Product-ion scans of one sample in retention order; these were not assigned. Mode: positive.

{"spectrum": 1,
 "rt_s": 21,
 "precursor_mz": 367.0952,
 "data": [[108.9361,11.3],[145.1092,4.6],[148.8788,5.0],[151.1757,7.6],[159.0516,4.8],[167.0500,6.3],[175.1648,6.0],[178.9428,12.4],[186.9817,10.4],[198.9930,4.6],[231.1919,4.9],[251.2239,13.1],[261.0503,5.6],[267.2968,16.1],[268.7733,6.8],[282.7763,7.0],[293.3138,6.1],[304.1913,17.2],[306.1795,6.3],[307.3757,6.4],[308.9961,100.0],[311.2318,9.6],[321.3922,5.2],[331.2566,11.4],[334.9676,7.2],[340.0455,48.2],[344.8913,6.1],[349.2372,38.4]]}

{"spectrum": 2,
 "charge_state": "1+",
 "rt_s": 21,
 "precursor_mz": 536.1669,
 "data": [[146.1211,5.8],[149.0453,52.7],[167.0556,8.2],[203.1251,5.1],[221.0867,8.4],[223.0640,10.9],[225.0638,5.1],[278.9120,5.7],[281.0522,75.6],[299.0623,100.0],[326.6653,5.4],[326.9671,10.1],[341.0196,9.1],[344.9784,18.3],[346.8859,4.9],[359.0280,12.0],[415.0391,37.4],[418.1992,6.1],[418.9361,6.4],[428.0535,5.2]]}

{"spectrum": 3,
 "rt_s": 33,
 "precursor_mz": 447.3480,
 "data": [[99.1183,4.3],[141.0479,41.1],[148.9369,4.0],[287.9825,4.1],[289.1312,64.1],[307.1179,14.2],[341.1962,4.8],[343.2857,4.4],[344.2331,9.0],[362.0166,6.4],[364.8798,5.1],[366.1671,20.5],[373.3235,4.7],[384.2649,6.4],[387.1231,16.5],[387.9842,7.1],[389.0335,9.3],[403.4187,6.5],[404.0995,9.3],[411.3841,9.6],[418.3801,4.0],[419.0596,7.4],[420.8704,4.7],[429.1873,15.4],[430.2329,22.1],[431.1028,100.0],[431.7610,7.3],[438.9958,8.7]]}

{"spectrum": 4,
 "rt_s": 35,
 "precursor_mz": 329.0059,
 "data": [[88.1127,5.1],[98.9274,4.1],[136.0304,4.3],[136.9548,9.9],[174.9844,15.0],[176.9715,4.9],[180.9582,6.9],[209.1861,3.0],[225.1190,5.5],[247.1271,3.2],[249.1511,4.4],[250.9893,59.8],[252.9926,100.0],[256.9017,6.4],[265.9133,6.6],[268.1954,4.9],[268.9752,10.0],[271.1089,4.4],[283.2443,10.6],[285.0251,3.2],[294.2469,7.8],[311.2256,8.3]]}

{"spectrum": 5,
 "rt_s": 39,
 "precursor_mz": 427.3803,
 "data": [[110.9967,3.7],[129.0497,12.3],[185.1108,11.5],[203.1347,7.7],[269.1661,100.0],[287.1790,25.5],[297.2345,5.1],[315.2733,34.8],[342.9105,3.6],[367.2792,10.1],[383.0013,7.1],[384.0165,3.7],[409.0459,16.0],[410.0372,6.9]]}

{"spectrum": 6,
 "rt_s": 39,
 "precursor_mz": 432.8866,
 "data": [[98.9794,3.1],[183.0432,8.4],[211.0297,13.9],[251.1550,3.4],[258.0865,7.2],[289.3398,6.4],[305.1649,10.7],[311.3230,5.4],[319.0816,34.4],[321.0233,100.0],[322.9718,66.5],[328.8577,4.8],[344.0986,4.8],[346.0896,10.4],[346.9417,10.3],[355.7520,12.8],[373.2188,16.7],[375.3568,10.8],[379.6703,20.8],[385.1092,4.5],[388.9697,7.4],[392.1914,11.2],[405.0738,5.8],[408.2031,14.2],[410.7942,9.7],[414.7814,59.0],[415.4257,72.1],[416.4403,41.8]]}

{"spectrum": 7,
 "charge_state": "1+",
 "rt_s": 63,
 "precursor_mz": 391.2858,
 "data": [[113.0502,29.4],[148.9130,100.0],[166.9734,26.6],[260.2443,4.3],[261.0890,9.2],[279.0800,91.6],[331.1765,3.1],[335.1816,3.1],[373.0528,7.1]]}

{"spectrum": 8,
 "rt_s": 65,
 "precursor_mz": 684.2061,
 "data": [[221.1382,10.6],[337.2328,3.7],[341.0282,23.2],[355.0394,15.6],[385.3195,3.5],[429.1674,100.0],[445.1478,4.8],[531.1034,3.5],[554.0098,5.5],[558.6874,3.2],[586.1765,10.5],[595.3351,11.2],[621.3698,8.3],[648.8827,4.2],[651.2368,7.3],[666.9263,9.3]]}

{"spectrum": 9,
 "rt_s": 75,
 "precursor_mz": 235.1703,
 "data": [[83.0892,10.9],[121.0764,5.5],[128.9602,24.0],[137.0439,8.3],[164.0543,7.3],[167.1824,17.5],[173.8396,11.6],[177.1704,13.6],[179.1841,43.6],[179.9562,10.7],[191.1254,17.8],[193.9800,5.2],[207.1870,38.2],[217.2392,100.0]]}

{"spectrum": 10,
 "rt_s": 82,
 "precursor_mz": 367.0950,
 "data": [[96.9875,4.0],[195.1472,5.2],[205.0080,3.3],[251.2479,3.3],[261.3213,4.3],[295.3434,4.1],[297.1878,3.5],[303.9846,4.7],[307.2281,13.0],[309.0830,100.0],[310.0686,5.9],[324.2609,6.2],[325.3260,4.2],[337.3054,4.3],[339.2138,3.2],[340.1550,71.0],[341.0064,3.2],[348.7440,8.6],[353.3193,5.3]]}

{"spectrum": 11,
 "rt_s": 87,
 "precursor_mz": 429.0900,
 "data": [[128.9783,9.3],[153.0358,4.1],[209.0456,9.8],[223.2111,3.3],[270.3396,12.7],[270.9577,5.6],[297.2220,3.2],[315.3789,3.0],[316.2964,5.3],[317.2516,6.5],[318.9747,47.3],[329.1756,9.6],[332.3806,3.1],[336.9526,3.3],[341.0384,100.0],[344.1434,9.0],[359.0583,41.7],[359.9446,6.7],[369.0810,12.0],[371.1012,25.0],[372.0341,7.6],[375.0823,5.1],[383.3920,7.8],[384.2357,15.1],[385.0949,7.6],[399.2028,12.1],[402.8182,13.8],[411.1542,30.2]]}

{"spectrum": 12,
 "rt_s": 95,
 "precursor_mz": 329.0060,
 "data": [[98.9522,10.4],[137.1719,3.5],[175.0063,11.5],[179.2131,3.7],[197.0620,6.8],[249.1990,3.7],[251.0629,41.3],[253.1020,100.0],[253.8989,3.5],[255.1696,4.0],[273.1958,3.0],[283.2622,3.2],[284.1583,3.6],[285.0288,4.7]]}

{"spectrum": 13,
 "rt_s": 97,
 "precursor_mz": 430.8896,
 "data": [[208.9181,23.4],[217.1667,6.2],[232.1765,7.3],[250.9445,10.2],[284.8642,9.6],[299.1838,8.1],[301.0107,8.6],[304.1266,7.1],[309.1616,5.3],[319.0080,64.3],[319.8747,11.4],[321.0395,100.0],[331.1902,7.8],[339.3088,6.4],[341.1128,16.7],[343.0749,20.3],[360.1741,6.9],[361.2706,8.4],[368.0974,5.8],[371.0113,13.6],[373.1102,8.4],[386.0080,5.1],[395.1144,13.0],[404.1466,15.7],[412.6560,23.2],[414.1609,12.1],[422.3723,9.9],[424.8357,16.5]]}

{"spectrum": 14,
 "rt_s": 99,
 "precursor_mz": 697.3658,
 "data": [[305.3349,71.7],[340.0630,41.1],[479.8259,20.0],[525.6148,7.7],[577.5523,15.5],[610.5264,20.6],[611.9144,11.8],[614.1106,23.8],[617.2836,25.8],[618.0177,10.7],[633.7482,10.4],[636.1019,6.8],[636.9680,17.4],[651.5339,29.9],[657.9265,8.4],[661.0303,27.9],[662.6765,17.3],[679.1367,6.2],[680.3980,100.0],[681.1829,21.8]]}

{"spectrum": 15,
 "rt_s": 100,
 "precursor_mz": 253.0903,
 "data": [[98.9734,4.5],[123.1179,11.7],[133.0679,3.2],[155.0850,13.8],[157.1434,6.7],[165.1749,7.4],[175.1608,17.0],[176.9977,27.0],[183.1612,4.4],[193.0276,11.1],[195.2107,27.7],[207.2089,6.9],[207.9257,3.8],[209.1738,5.3],[211.9299,9.3],[217.2746,4.9],[221.1521,5.3],[235.1930,100.0],[236.2609,12.5]]}

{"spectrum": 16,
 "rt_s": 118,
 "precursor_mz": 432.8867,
 "data": [[165.1499,10.6],[208.9426,21.0],[210.8969,9.4],[212.1666,5.3],[219.1160,11.1],[231.0731,12.1],[273.1414,6.5],[289.2707,7.8],[314.0940,12.1],[317.0162,5.4],[319.0249,25.6],[320.9774,93.6],[322.9727,50.4],[331.0007,7.9],[344.1572,9.0],[359.1034,7.5],[369.2612,10.3],[370.0990,11.3],[371.1755,8.6],[375.1376,15.2],[384.0857,6.1],[385.1513,14.2],[389.2001,7.4],[402.1068,9.2],[414.2596,10.9],[415.1600,100.0],[415.9662,51.6],[418.7300,15.7]]}

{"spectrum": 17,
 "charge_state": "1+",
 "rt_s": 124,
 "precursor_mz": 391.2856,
 "data": [[71.0474,10.5],[113.0981,22.2],[148.9593,100.0],[166.9449,23.4],[260.3110,5.3],[261.1365,21.9],[278.0077,4.4],[279.2310,91.2],[373.2094,5.3]]}

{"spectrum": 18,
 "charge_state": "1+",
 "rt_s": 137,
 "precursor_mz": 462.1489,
 "data": [[201.9500,3.1],[377.2208,10.4],[399.3420,3.0],[443.9592,18.4],[445.1769,100.0],[446.2143,4.7]]}

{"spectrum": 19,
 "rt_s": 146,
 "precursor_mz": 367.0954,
 "data": [[102.8658,3.8],[175.1725,4.8],[195.0421,4.0],[221.0668,9.3],[265.2351,4.0],[269.2726,7.2],[279.3399,6.6],[309.1072,100.0],[323.0732,8.6],[331.1578,6.8],[331.8870,4.5],[340.2325,29.9],[349.3608,18.3]]}

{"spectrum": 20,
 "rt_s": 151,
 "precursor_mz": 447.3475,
 "data": [[99.0900,11.0],[139.0633,3.8],[141.1703,94.8],[149.0829,11.4],[180.9430,3.8],[231.0367,4.1],[249.0825,6.7],[259.2578,5.1],[284.9249,8.2],[289.1302,80.5],[304.9961,3.4],[307.1801,24.9],[325.2686,3.5],[347.0671,5.3],[361.1235,9.1],[376.2341,4.4],[385.2989,6.8],[387.0820,26.6],[389.3556,10.9],[395.2042,4.6],[401.2616,6.5],[404.0999,4.9],[429.0455,45.2],[430.1903,18.8],[431.2598,100.0],[438.4099,17.0]]}

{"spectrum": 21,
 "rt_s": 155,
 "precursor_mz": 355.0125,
 "data": [[83.0814,7.5],[109.0126,12.0],[128.0927,9.0],[146.1900,8.2],[161.0185,7.3],[167.0891,23.6],[191.1404,11.4],[207.1674,64.1],[211.1486,11.8],[231.1540,8.0],[243.1115,12.6],[251.0901,8.8],[259.2849,8.4],[275.9393,14.1],[294.3091,11.0],[294.9719,38.2],[309.1956,54.1],[310.0505,32.6],[311.2600,11.6],[312.9381,13.6],[315.0384,7.1],[319.1256,52.1],[323.0475,19.4],[325.2732,6.5],[335.3056,10.2],[337.2194,100.0],[338.0626,7.5],[339.1984,18.3]]}

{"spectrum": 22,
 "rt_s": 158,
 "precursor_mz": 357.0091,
 "data": [[127.0245,8.2],[133.1261,11.2],[153.9733,4.8],[186.1244,5.3],[190.0102,5.0],[200.0651,4.9],[207.1696,9.5],[235.0504,5.3],[237.0543,8.2],[241.0984,15.2],[246.2224,12.4],[253.1682,10.9],[263.1340,35.6],[267.0362,7.1],[269.1973,8.3],[273.0868,12.5],[275.1887,4.6],[295.3415,35.7],[296.9315,28.3],[299.2245,10.6],[311.1209,6.1],[314.9296,29.4],[318.9236,9.6],[321.8684,5.6],[325.2088,14.7],[339.0559,100.0],[340.3781,14.1],[348.8588,21.6]]}

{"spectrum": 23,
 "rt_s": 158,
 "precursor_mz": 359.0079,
 "data": [[113.1108,10.1],[171.0836,11.2],[177.0569,5.4],[211.0901,10.7],[213.2127,7.1],[227.1099,9.9],[229.2698,23.1],[231.2619,18.4],[233.1847,11.3],[235.0857,11.1],[239.0826,36.5],[240.1701,9.5],[243.1516,6.9],[254.0633,5.8],[271.2109,6.0],[274.1745,3.1],[278.2924,10.0],[283.2390,11.1],[299.1594,46.8],[314.3393,9.3],[316.0021,10.5],[322.7520,5.6],[327.0805,15.9],[329.1740,11.7],[331.3965,24.5],[341.3433,100.0],[342.3448,66.0]]}

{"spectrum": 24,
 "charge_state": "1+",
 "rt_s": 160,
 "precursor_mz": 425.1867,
 "data": [[90.0556,10.2],[105.0338,14.2],[138.1365,11.4],[160.0430,100.0],[208.0967,14.0],[217.0651,15.7],[266.8973,9.5],[274.1259,9.1],[313.0745,17.9],[335.1080,41.6],[367.1313,35.9],[406.2220,10.0]]}

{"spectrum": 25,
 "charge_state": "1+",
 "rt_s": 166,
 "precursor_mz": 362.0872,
 "data": [[114.9924,4.7],[135.9967,100.0],[137.0667,5.3],[199.2305,4.2],[224.2732,3.9],[232.1827,5.2],[239.1571,6.5],[242.0734,4.3],[269.2397,5.2],[270.2880,7.8],[278.1720,5.0],[281.2950,11.8],[288.3225,7.7],[299.1830,36.6],[302.2336,4.6],[304.2472,8.0],[305.2040,4.6],[307.2196,5.0],[316.2601,9.5],[317.2324,45.6],[318.1622,5.5],[326.2048,9.9],[327.3156,7.5],[330.2873,16.8],[343.6514,6.2],[344.3204,53.8],[345.2101,10.0],[353.3241,4.9]]}

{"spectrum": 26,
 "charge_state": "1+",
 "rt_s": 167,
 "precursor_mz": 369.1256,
 "data": [[113.9593,4.1],[115.9712,3.5],[159.9879,75.3],[160.9987,51.9],[161.9569,100.0],[208.0618,22.9],[209.0563,12.4],[210.0589,5.3],[233.0367,3.9],[234.0081,5.9],[336.1184,15.1],[337.1317,21.6]]}

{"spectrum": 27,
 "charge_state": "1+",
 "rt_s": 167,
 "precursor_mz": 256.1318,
 "data": [[156.1387,12.4],[174.1493,100.0],[256.1317,21.8]]}

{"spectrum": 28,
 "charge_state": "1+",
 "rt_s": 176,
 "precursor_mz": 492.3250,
 "data": [[256.1364,4.4],[257.1320,3.7],[411.3428,6.2],[419.3368,3.8],[429.3668,14.1],[436.3695,3.9],[447.2999,17.6],[460.2826,3.8],[474.3164,19.8],[475.3115,100.0],[483.9871,9.1]]}

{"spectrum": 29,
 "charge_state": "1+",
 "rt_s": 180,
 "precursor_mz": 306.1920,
 "data": [[70.0623,16.0],[97.0953,9.8],[101.0935,7.6],[108.9529,3.7],[115.0670,29.4],[120.9906,4.0],[125.0386,31.4],[143.0966,18.0],[153.1002,4.3],[157.1764,6.5],[165.0497,13.0],[167.2184,3.9],[169.1232,8.8],[183.0739,6.7],[185.0321,7.6],[207.2188,6.0],[215.2310,12.9],[225.2237,3.6],[232.1777,55.2],[232.8893,3.9],[243.1084,62.7],[251.0842,18.4],[253.1482,3.9],[261.2704,14.2],[271.1930,4.7],[274.1602,6.0],[288.2108,100.0],[289.2532,59.6]]}

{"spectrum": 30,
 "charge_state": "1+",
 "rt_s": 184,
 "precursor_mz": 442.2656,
 "data": [[97.0566,6.2],[99.0110,6.6],[113.0530,4.1],[122.9516,10.3],[124.9463,5.1],[130.9988,3.6],[141.0778,4.4],[156.9923,4.0],[171.0748,3.4],[239.1687,3.4],[321.3461,3.5],[337.2614,6.1],[339.0280,4.3],[345.1542,7.0],[361.3802,7.4],[368.2881,27.8],[372.9026,3.4],[379.1790,39.9],[384.2843,3.3],[391.2974,4.5],[397.1909,55.3],[406.1703,4.7],[407.2668,5.3],[410.2177,4.2],[424.2687,100.0],[425.2427,39.4],[433.5015,22.1],[434.3894,5.9]]}

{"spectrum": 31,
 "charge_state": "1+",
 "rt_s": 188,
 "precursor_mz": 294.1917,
 "data": [[57.0707,4.3],[98.9837,11.2],[100.9765,42.7],[113.0325,3.9],[121.0373,14.9],[122.9891,37.4],[131.0171,11.3],[139.0436,3.3],[157.1175,5.7],[181.0820,32.9],[220.2069,34.9],[231.0420,100.0],[249.2119,3.1],[258.3119,3.0],[259.2858,5.0],[276.1481,97.5],[277.1284,15.9]]}

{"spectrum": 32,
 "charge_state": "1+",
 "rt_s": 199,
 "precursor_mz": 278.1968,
 "data": [[131.8774,10.2],[165.8536,8.8],[174.1494,100.0],[178.0090,8.3],[190.7910,8.4],[191.1064,14.1],[201.0457,21.0],[214.1429,20.2],[219.0588,12.1]]}

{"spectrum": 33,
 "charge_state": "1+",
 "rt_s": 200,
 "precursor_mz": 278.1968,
 "data": [[95.0515,4.7],[114.9921,8.8],[127.0645,11.0],[128.8932,3.2],[177.0797,3.4],[183.1581,4.6],[197.1118,3.9],[205.1519,5.4],[215.1102,100.0],[215.9856,4.9],[217.1028,4.1],[219.0927,7.5],[221.1913,9.5],[227.2454,3.8],[236.1649,4.4],[237.2451,4.3],[244.0721,6.2],[246.1944,19.6],[247.1758,4.3],[260.2642,41.1],[261.1249,36.2],[265.0149,3.1]]}

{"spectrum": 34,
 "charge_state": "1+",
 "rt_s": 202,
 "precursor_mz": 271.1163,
 "data": [[104.9924,2.8],[123.0419,24.0],[125.0211,8.1],[128.9538,93.8],[136.0625,3.1],[137.0577,17.4],[139.0732,5.5],[181.0843,5.8],[197.0791,77.8],[271.1156,100.0]]}

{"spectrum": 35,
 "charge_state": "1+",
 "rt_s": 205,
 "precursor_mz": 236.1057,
 "data": [[97.0886,11.9],[128.9541,0.8],[138.1282,1.6],[150.0319,1.2],[177.0553,1.2],[178.0632,22.1],[179.1070,1.1],[219.1026,24.5],[236.1053,100.0]]}

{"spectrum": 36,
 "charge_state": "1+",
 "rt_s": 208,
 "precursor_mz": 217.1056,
 "data": [[83.0417,3.7],[89.0361,5.2],[98.0781,59.1],[137.9069,4.6],[147.0901,7.9],[153.1706,17.7],[154.0962,6.8],[155.1579,20.3],[156.1801,62.9],[156.9699,5.5],[172.1993,30.6],[173.1769,100.0],[187.1883,50.0],[199.2024,41.5]]}

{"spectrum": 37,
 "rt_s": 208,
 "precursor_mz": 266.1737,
 "data": [[104.9923,7.8],[128.9537,7.4],[146.8101,2.8],[164.9304,14.3],[186.9133,4.7],[209.0798,4.3],[224.9787,4.1],[226.9050,34.4],[236.9623,13.9],[266.1731,100.0]]}

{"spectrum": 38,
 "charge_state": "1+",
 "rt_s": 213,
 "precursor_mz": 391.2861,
 "data": [[71.0867,10.3],[113.1471,29.3],[148.9352,100.0],[166.9700,27.5],[261.1969,13.3],[279.0869,91.8],[372.9198,3.6]]}

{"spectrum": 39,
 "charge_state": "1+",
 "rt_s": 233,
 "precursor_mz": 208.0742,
 "data": [[98.1366,6.8],[126.0361,49.1],[150.1941,3.0],[180.0987,100.0],[190.1997,10.7]]}

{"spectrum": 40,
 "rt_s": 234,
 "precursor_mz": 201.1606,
 "data": [[55.9859,4.3],[74.0795,100.0],[102.0954,15.1],[112.0099,8.1],[114.0049,5.2],[115.1018,7.6],[123.1353,23.6],[128.1128,5.7],[129.0508,11.3],[138.1275,61.6],[138.9122,3.4],[141.0430,10.4],[143.8781,4.3],[155.1012,3.7],[156.1509,46.2],[168.2096,27.2],[171.1768,39.2],[183.2232,77.5],[184.1838,8.4]]}

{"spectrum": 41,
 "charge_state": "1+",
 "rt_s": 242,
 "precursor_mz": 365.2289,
 "data": [[77.1055,5.0],[97.0958,5.5],[98.1147,5.9],[113.0912,29.6],[115.0835,16.2],[131.1189,7.6],[139.0264,6.4],[156.1399,8.0],[203.1545,14.5],[228.0570,4.8],[240.1675,5.9],[252.1907,5.8],[268.2596,14.7],[277.1140,17.6],[284.3354,15.8],[291.3054,16.1],[301.2746,13.0],[302.2277,22.6],[305.1502,18.4],[306.3421,6.2],[307.3479,30.8],[312.3165,7.6],[315.1500,10.0],[318.1777,7.4],[319.3101,9.0],[329.2704,4.8],[347.3511,100.0],[348.1935,19.9]]}

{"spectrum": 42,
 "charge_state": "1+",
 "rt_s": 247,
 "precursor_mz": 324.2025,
 "data": [[97.1064,7.1],[133.1264,6.4],[139.1490,8.4],[140.0795,27.5],[148.9269,8.0],[152.1168,11.7],[152.9432,7.1],[173.1647,9.6],[179.2275,6.6],[193.1201,16.8],[194.0718,4.9],[196.1380,7.6],[209.2682,5.2],[211.0186,5.8],[223.1730,8.6],[225.0037,5.7],[237.2449,22.2],[251.2480,10.8],[265.2022,15.4],[266.2144,14.1],[267.2482,34.7],[279.1220,17.4],[280.0828,5.8],[280.9952,7.9],[289.1381,36.9],[292.2657,6.6],[306.2234,100.0],[307.2184,32.7]]}

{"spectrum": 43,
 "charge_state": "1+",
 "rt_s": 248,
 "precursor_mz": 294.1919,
 "data": [[95.9274,36.9],[97.0643,60.4],[123.0805,100.0],[123.1178,52.0],[140.1442,70.0],[155.0311,48.8]]}

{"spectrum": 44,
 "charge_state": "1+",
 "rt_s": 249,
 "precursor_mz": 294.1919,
 "data": [[99.1049,15.6],[101.0714,32.5],[115.1545,5.0],[121.0385,15.7],[123.0168,34.4],[130.9937,12.4],[181.0450,19.3],[213.1416,3.0],[220.1407,30.4],[231.0394,100.0],[236.1914,8.7],[247.1391,3.1],[249.1407,32.3],[276.2880,69.5],[277.2213,10.4]]}

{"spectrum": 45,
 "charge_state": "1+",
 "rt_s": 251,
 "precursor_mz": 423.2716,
 "data": [[101.9868,5.1],[123.0215,11.4],[170.9585,5.2],[213.1353,5.7],[232.0106,4.4],[258.1713,4.7],[259.2011,4.7],[266.2660,8.0],[280.0800,4.4],[294.2620,5.3],[302.2158,11.7],[303.1329,6.5],[326.3244,11.5],[329.2490,18.9],[335.3912,6.8],[342.3952,11.9],[346.2860,5.8],[347.2442,36.4],[349.2932,4.6],[360.1636,14.2],[363.2162,7.5],[365.1689,21.3],[378.2800,9.0],[388.3521,8.5],[391.2652,4.8],[405.2966,100.0],[406.2956,12.5],[414.4842,16.6]]}

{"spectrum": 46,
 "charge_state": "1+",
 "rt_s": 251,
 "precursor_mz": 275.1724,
 "data": [[94.9580,2.4],[118.0424,2.6],[140.1436,3.0],[194.1282,3.0],[195.0049,2.9],[240.1332,5.0],[266.0559,2.5],[275.1741,100.0]]}

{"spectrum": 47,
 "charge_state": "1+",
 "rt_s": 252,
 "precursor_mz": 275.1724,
 "data": [[84.9594,3.3],[156.9387,12.1],[169.0838,7.6],[185.1001,6.7],[187.1477,6.0],[201.1436,3.7],[212.1108,6.8],[229.1705,7.8],[230.1745,8.0],[233.1107,8.4],[240.2294,20.0],[243.2522,4.2],[247.2069,10.2],[248.2038,4.9],[257.2093,42.1],[258.1663,100.0],[258.8987,4.3]]}

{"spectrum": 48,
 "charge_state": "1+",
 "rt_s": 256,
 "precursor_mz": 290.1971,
 "data": [[99.1280,7.1],[113.1345,8.3],[123.0953,4.9],[125.0401,5.1],[127.0605,24.0],[138.0374,4.8],[157.1746,7.0],[169.1555,22.3],[171.1483,20.3],[179.2068,4.4],[184.2030,4.3],[185.2168,13.5],[202.0195,13.4],[209.2084,6.8],[215.1949,4.8],[216.2152,18.5],[227.0537,63.3],[228.2330,5.8],[231.0896,6.3],[235.0191,4.7],[245.2422,34.8],[249.1438,5.8],[254.2300,5.8],[255.1153,28.7],[258.2249,4.5],[272.2530,36.4],[273.1412,100.0],[275.0963,4.8]]}

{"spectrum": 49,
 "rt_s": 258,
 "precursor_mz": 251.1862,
 "data": [[58.9973,21.5],[101.1371,3.4],[117.0216,64.2],[123.0228,3.3],[134.9899,7.8],[175.0714,56.5],[193.1298,13.6],[233.1014,100.0]]}

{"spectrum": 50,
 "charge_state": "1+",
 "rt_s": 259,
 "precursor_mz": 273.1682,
 "data": [[98.9074,5.2],[114.9737,5.4],[116.9726,3.6],[138.0895,11.3],[142.9847,9.5],[167.0248,4.6],[171.8427,6.1],[172.9660,4.5],[180.0058,5.5],[182.9861,3.0],[185.1482,9.5],[197.2410,6.8],[198.1339,3.4],[213.2440,7.5],[217.0487,3.4],[227.1757,12.7],[227.9952,7.2],[241.1925,12.2],[245.2656,3.9],[255.1974,47.8],[256.1315,100.0]]}

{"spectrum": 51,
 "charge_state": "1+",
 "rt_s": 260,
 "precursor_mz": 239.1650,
 "data": [[95.0853,9.9],[109.0648,5.1],[109.1013,13.9],[113.0598,7.8],[121.1013,21.1],[123.0806,22.0],[125.0968,6.2],[137.0966,16.4],[139.1121,8.2],[140.1070,5.0],[151.1115,8.1],[151.1484,25.2],[157.1424,16.6],[161.1328,11.9],[163.1120,6.7],[165.0910,5.0],[169.0865,5.6],[175.1117,6.2],[179.1071,11.9],[179.1435,100.0],[181.0860,31.0],[193.1223,14.3],[203.1071,6.3],[203.1445,6.0],[211.1702,6.6],[221.1176,19.5],[221.1534,7.8],[239.1620,70.8]]}

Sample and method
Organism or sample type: Homo sapiens
MS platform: LTQ Orbitrap Velos
Sample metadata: treatment: icMERS-CoV infection; time: 48 h; material: primary lung fibroblasts; method: lipidomics LC-MS/MS, positive mode, HSS T3, LTQ Orbitrap Velos
Project: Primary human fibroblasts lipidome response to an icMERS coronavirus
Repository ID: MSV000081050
